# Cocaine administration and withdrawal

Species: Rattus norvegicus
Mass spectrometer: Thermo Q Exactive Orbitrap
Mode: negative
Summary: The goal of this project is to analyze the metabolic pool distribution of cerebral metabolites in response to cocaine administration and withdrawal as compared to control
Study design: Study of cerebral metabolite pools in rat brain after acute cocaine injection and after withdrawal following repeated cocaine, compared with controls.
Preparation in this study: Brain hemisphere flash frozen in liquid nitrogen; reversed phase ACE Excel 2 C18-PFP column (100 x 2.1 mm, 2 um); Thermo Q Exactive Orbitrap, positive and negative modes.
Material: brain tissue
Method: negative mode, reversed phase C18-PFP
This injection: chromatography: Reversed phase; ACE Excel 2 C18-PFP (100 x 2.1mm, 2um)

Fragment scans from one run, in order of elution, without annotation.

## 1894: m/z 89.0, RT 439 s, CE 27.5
(88.0,2) (88.9,100)

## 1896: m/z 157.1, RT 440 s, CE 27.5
(111.0,2) (113.1,7) (113.9,1) (129.2,1) (139.0,7) (157.0,100)

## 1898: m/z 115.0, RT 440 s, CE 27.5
(70.9,1) (96.9,1) (115.0,100)

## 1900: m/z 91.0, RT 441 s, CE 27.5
(59.0,3) (71.0,5) (88.8,2) (90.9,100)

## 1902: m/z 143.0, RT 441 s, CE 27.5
(99.1,4) (112.1,1) (125.1,5) (143.0,100)

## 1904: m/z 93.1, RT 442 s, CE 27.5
(92.9,100)

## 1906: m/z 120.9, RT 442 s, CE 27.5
(77.0,3) (93.0,1) (120.9,100)

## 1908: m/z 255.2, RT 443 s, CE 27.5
(210.8,14) (236.1,16) (236.9,100) (237.9,7) (245.6,31) (246.9,7) (255.1,42)

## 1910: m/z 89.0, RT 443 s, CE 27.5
(71.0,1) (88.8,100)

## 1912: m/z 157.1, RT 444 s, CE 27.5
(99.1,2) (109.0,1) (111.8,1) (113.0,9) (114.0,1) (125.0,1) (129.1,1) (138.9,3) (140.2,1) (157.1,100)

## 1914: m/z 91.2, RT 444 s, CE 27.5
(59.1,2) (71.0,7) (89.0,3) (91.0,100)

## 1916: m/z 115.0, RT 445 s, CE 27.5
(71.0,2) (86.9,1) (97.0,3) (114.9,100)

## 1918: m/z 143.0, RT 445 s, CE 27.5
(81.0,1) (99.1,3) (123.9,1) (125.1,5) (143.1,100)

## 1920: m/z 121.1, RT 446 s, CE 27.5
(76.9,3) (120.9,100)

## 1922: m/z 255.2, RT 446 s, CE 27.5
(111.0,8) (195.2,11) (211.2,11) (235.9,24) (236.9,100) (237.8,8) (240.5,9) (246.0,25) (246.8,7) (255.1,55)

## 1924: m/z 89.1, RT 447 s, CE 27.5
(59.0,1) (89.0,100)

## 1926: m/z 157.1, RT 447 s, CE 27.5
(85.0,1) (100.9,2) (111.0,4) (113.0,9) (125.0,1) (138.3,1) (139.1,4) (157.1,100)

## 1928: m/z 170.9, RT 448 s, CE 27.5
(86.7,2) (108.9,2) (112.8,3) (126.2,5) (127.1,32) (138.9,2) (143.0,5) (152.0,6) (153.1,9) (171.1,100)

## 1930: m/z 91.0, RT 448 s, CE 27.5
(58.9,6) (71.0,6) (88.8,4) (90.9,100)

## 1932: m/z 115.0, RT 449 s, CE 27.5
(58.9,1) (71.1,3) (97.0,2) (112.1,1) (115.0,100)

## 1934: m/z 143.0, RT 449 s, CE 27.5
(59.0,1) (69.0,1) (96.9,1) (98.0,1) (98.9,5) (114.9,1) (124.1,1) (125.2,6) (143.0,100)

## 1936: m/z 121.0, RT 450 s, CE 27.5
(77.0,3) (93.0,1) (121.0,100)

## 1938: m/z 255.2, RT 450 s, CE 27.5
(210.8,14) (212.1,12) (233.0,15) (235.9,26) (236.9,100) (238.0,8) (238.9,6) (246.1,19) (247.0,16) (255.3,20)
